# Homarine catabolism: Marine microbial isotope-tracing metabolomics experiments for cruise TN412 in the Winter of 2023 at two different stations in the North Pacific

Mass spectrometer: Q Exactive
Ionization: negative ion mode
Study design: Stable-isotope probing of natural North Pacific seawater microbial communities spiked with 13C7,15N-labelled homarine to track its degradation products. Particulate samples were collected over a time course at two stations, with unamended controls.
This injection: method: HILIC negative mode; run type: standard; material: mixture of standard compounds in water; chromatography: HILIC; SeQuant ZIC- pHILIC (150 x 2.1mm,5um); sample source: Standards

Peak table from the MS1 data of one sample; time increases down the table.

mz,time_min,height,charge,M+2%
326.876,21.29,5.2e4,-,-
61.027,21.31,6.0e4,-,-
61.017,21.32,2.7e5,-,-
61.017,21.34,2.3e5,-,-
179.941,21.34,5.8e4,-,-
251.921,21.34,5.1e4,-,-
61.027,21.38,6.6e4,-,-
61.017,21.48,2.4e5,-,-
76.990,21.49,4.8e5,-,-
100.003,21.49,8.3e4,-,-
61.001,21.51,2.4e5,-,-
214.081,21.51,1.7e5,-,-
85.003,21.51,6.7e4,-,-
137.071,21.51,5.9e4,-,-
264.911,21.51,5.7e4,-,-
356.870,21.51,5.2e4,-,-
261.913,21.51,5.1e4,-,-
211.074,21.52,6.0e4,-,-
93.008,21.55,5.1e5,-,-
171.067,21.55,4.6e5,-,-
119.024,21.55,3.3e5,-,-
161.046,21.55,2.9e5,-,-
144.056,21.55,2.6e5,-,-
166.062,21.55,2.5e5,-,-
89.013,21.55,2.4e5,-,-
138.030,21.55,2.1e5,-,-
137.046,21.55,2.1e5,-,-
98.035,21.55,1.9e5,-,-
179.057,21.55,1.9e5,-,-
154.061,21.55,1.6e5,-,-
193.073,21.55,1.5e5,-,-
151.051,21.55,1.4e5,-,-
185.083,21.55,1.3e5,-,-
142.040,21.55,1.2e5,-,-
135.019,21.55,1.1e5,-,-
84.044,21.55,1.0e5,-,-
172.051,21.55,1.0e5,-,-
119.035,21.55,1.0e5,-,-
228.089,21.55,1.0e5,-,-
190.062,21.55,9.8e4,-,-
203.093,21.55,9.3e4,-,-
183.067,21.55,9.1e4,-,-
115.014,21.55,8.4e4,-,-
112.051,21.55,8.2e4,-,-
143.035,21.55,8.1e4,-,-
199.074,21.55,8.1e4,-,-
243.100,21.55,8.1e4,-,-
220.084,21.55,7.9e4,-,-
117.045,21.55,7.8e4,-,-
230.105,21.55,7.1e4,-,-
96.044,21.55,6.9e4,-,-
124.014,21.55,6.9e4,-,-
185.046,21.55,6.2e4,-,-
153.066,21.55,6.0e4,-,-
102.019,21.55,5.7e4,-,-
126.019,21.55,5.5e4,-,-
155.036,21.55,5.3e4,-,-
255.100,21.55,5.1e4,-,-
102.055,21.55,5.0e4,-,-
215.094,21.55,4.9e4,-,-
150.066,21.57,5.0e5,1,-
159.067,21.57,4.6e5,-,-
149.046,21.57,4.6e5,-,-
157.051,21.57,4.5e5,-,-
111.055,21.57,3.9e5,-,-
147.067,21.57,3.8e5,-,-
162.067,21.57,3.8e5,-,-
189.078,21.57,3.4e5,-,-
138.066,21.57,3.3e5,-,-
137.035,21.57,3.2e5,-,-
116.024,21.57,3.1e5,-,-
160.051,21.57,3.0e5,-,-
177.078,21.57,2.8e5,-,-
186.078,21.57,2.7e5,-,-
152.046,21.57,2.7e5,-,-
187.062,21.57,2.6e5,-,-
67.029,21.57,2.6e5,-,-
94.029,21.57,2.5e5,-,-
140.046,21.57,2.4e5,-,-
133.040,21.57,2.4e5,-,-
146.035,21.57,2.3e5,-,-
150.030,21.57,2.3e5,-,-
96.056,21.57,2.1e5,-,-
146.072,21.57,2.1e5,-,-
202.073,21.57,2.1e5,-,-
164.046,21.57,2.1e5,-,-
172.062,21.57,2.1e5,-,-
135.055,21.57,1.9e5,-,-
173.083,21.57,1.9e5,-,-
123.019,21.57,1.9e5,-,-
139.050,21.57,1.8e5,-,-
108.056,21.57,1.8e5,-,-
134.071,21.57,1.7e5,-,-
178.062,21.57,1.7e5,-,-
198.078,21.57,1.6e5,-,-
120.019,21.57,1.6e5,-,-
127.050,21.57,1.6e5,-,-
201.078,21.57,1.6e5,-,-
190.073,21.57,1.5e5,-,-
216.089,21.57,1.5e5,-,-
